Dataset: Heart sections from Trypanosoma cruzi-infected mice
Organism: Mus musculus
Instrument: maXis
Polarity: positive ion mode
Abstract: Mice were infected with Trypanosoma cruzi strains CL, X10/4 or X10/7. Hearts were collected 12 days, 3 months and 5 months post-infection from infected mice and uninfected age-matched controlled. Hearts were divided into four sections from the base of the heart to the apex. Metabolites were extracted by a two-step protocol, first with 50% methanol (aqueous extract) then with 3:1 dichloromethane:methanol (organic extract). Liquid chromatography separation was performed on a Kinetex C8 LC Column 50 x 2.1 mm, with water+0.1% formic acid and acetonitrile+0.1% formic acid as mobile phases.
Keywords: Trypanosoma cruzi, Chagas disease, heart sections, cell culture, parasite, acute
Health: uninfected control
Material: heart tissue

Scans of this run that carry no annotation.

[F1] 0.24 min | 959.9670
over 50%: 959.9619
15 to 50%: 90.9777,169.9891,288.9323,220.9899
4 to 15%: 226.9504,122.9240,154.9978,674.7691,204.9548,291.9395,286.9966,507.8484,541.8359

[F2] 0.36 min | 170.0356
over 50%: 107.1386,79.0560,140.0516,119.0226,147.0168,152.0115,170.0319,109.0110

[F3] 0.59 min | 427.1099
over 50%: 159.0288
15 to 50%: 291.0709
4 to 15%: 137.0475,169.9850,160.0339,184.0090,181.0140,222.0037,196.0470,227.0471,215.9716
up to 4%: 307.0938,217.0435,365.0081

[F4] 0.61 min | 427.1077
over 50%: 159.0284
15 to 50%: 291.0709
4 to 15%: 137.0456,169.9857,160.0298,292.0750,84.0466,156.0802,164.9334,110.0699,158.9224,217.9798,110.0383,177.0384

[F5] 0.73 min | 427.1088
over 50%: 159.0293
15 to 50%: 291.0715
4 to 15%: 137.0454,110.0713,195.0361,85.0452,121.0621,169.9904,181.0089,184.0201,292.0735,328.8719,84.0787,322.1751

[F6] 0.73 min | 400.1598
over 50%: 137.0467
15 to 50%: 132.0772,90.0540
4 to 15%: 138.0493,127.0341,110.0357
up to 4%: 114.0667,119.0385,148.0597

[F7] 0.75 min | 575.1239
over 50%: 307.0446
15 to 50%: 137.0475,175.0038
4 to 15%: 308.0474,208.9711,159.0285,119.0359,309.0418,112.0989,124.9397,163.0706,138.0479,163.9735,177.0398

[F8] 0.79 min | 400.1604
over 50%: 137.0465
15 to 50%: 90.0553,132.0777
4 to 15%: 114.0633,185.1023,87.0539,133.0823,159.0254,120.0828
up to 4%: 118.0315,86.0686,244.9503,127.0318,165.0574

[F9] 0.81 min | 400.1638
over 50%: 137.0461
15 to 50%: 132.0770,90.0567
4 to 15%: 127.0326,138.0532,133.0773,136.0609,211.0021,153.9825,125.0214
up to 4%: 104.1087,400.1617,212.9374,131.1314

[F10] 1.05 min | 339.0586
over 50%: 97.0289
15 to 50%: 188.9239,120.0804
4 to 15%: 161.0060,95.0617,129.9597,241.0389,180.9766,187.0017,115.9554,137.0530,154.9447,258.9413,177.9819

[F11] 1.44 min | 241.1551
over 50%: 241.1575
15 to 50%: 196.1101,141.0722,190.9626,188.9279,93.0194,110.0336,170.9201,175.9244,230.0928,146.0653,129.0707,147.9712,115.0528

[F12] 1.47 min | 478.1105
over 50%: 380.1285
15 to 50%: 151.9814,142.0850,381.1256,147.0580,98.9849,184.0945,137.0459,175.0552,478.1082,228.0990
4 to 15%: 86.1018,130.0317,183.1129

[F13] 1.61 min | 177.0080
over 50%: 130.0652
15 to 50%: 158.0620,84.9600,149.0163,131.0006
4 to 15%: 119.0496,90.9485,113.0114,84.0165,91.0578,165.0010,98.9810,119.0728,102.0503

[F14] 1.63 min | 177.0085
over 50%: 130.0664,158.0602
4 to 15%: 130.9999,149.0236,171.9946,123.0112,103.0589,116.9749,125.9545,120.9823,99.0024,136.9187,84.9588,86.9782

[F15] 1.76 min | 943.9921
over 50%: 943.9982
15 to 50%: 220.1181
4 to 15%: 745.3892,86.0965,359.8577,157.0408,683.5053,195.0643,472.1658,408.8481,546.6522,628.9532,349.9294,610.1794

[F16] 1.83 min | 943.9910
over 50%: 943.9830
15 to 50%: 827.7072,247.9357
4 to 15%: 81.0350,473.0896,338.0536,276.0876,367.9728,646.1723,409.8256,409.9378,538.9905,827.6462,479.7651

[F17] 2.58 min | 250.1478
over 50%: 146.0605
15 to 50%: 160.0764,105.0429,120.0472,79.0543
4 to 15%: 187.1063,118.0641,147.0674,174.0534,87.0247,92.0518,128.0531,105.0724,115.0748

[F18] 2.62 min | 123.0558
over 50%: 80.0506,123.0544
4 to 15%: 96.0440,105.0453,78.0338

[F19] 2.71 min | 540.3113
over 50%: 127.0347,437.2469
15 to 50%: 185.0997,126.0258,496.3296,151.0356,153.0474,145.0426,125.0147
4 to 15%: 186.1055,95.0879,155.1074,497.3255,419.2360

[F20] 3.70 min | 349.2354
over 50%: 349.2343
15 to 50%: 91.0557
4 to 15%: 79.0562,143.0025,163.0033,166.0848,105.0465,117.0691,95.0873,157.1003,159.9932,268.1053,99.0400,106.0512

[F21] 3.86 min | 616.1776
over 50%: 498.1500,557.1641,616.1779
15 to 50%: 319.2240,497.1415,499.1501,558.1635
4 to 15%: 483.1286,317.2101,320.2516,184.0747,555.1724,86.0971,484.1280

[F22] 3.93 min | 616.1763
over 50%: 498.1478,497.1445,557.1639
15 to 50%: 616.1779,499.1511,558.1661,483.1261
4 to 15%: 319.2286,555.1773,496.1497,320.2645,484.1331,559.1668,317.2115

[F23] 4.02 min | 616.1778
over 50%: 498.1495,557.1649,616.1772
15 to 50%: 558.1675,499.1514,497.1440
4 to 15%: 483.1296,496.1541,482.1094,86.0979,500.1591,184.0739,614.1780,317.2115

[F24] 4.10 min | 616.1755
over 50%: 498.1476,557.1632,616.1762,497.1422
15 to 50%: 499.1575,558.1674,483.1267,184.0736
4 to 15%: 496.1536,482.1219,86.0971,555.1755,559.1619,500.1663

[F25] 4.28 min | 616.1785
over 50%: 557.1646,498.1497,616.1801
15 to 50%: 497.1447,558.1651,499.1539
4 to 15%: 483.1279,124.9995,496.1519,614.1875,184.0730,468.1014,500.1527,243.9453

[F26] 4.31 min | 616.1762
over 50%: 498.1507,557.1632
15 to 50%: 616.1770,497.1466,558.1633,499.1541
4 to 15%: 482.1128,483.1308,612.9154,555.1645,184.0723,496.1499
up to 4%: 484.1322,469.1138

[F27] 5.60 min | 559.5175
over 50%: 559.5170
4 to 15%: 209.1145,99.0451,296.2930,123.0808,142.1227,395.2534,153.0534,180.0051,233.0029,85.0824,184.0751,214.0040,437.1670

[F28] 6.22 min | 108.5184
over 50%: 97.0114,106.0174,88.0063
15 to 50%: 84.0049
4 to 15%: 107.0131,94.9440,74.9397,106.1190

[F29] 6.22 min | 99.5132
over 50%: 97.0115,98.0076
15 to 50%: 88.0043,83.9988
4 to 15%: 94.9488,74.9369,88.0482

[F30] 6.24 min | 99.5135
over 50%: 97.0107
15 to 50%: 88.0046,98.0062
4 to 15%: 89.0055,78.9994,74.9381,86.0169,92.9485
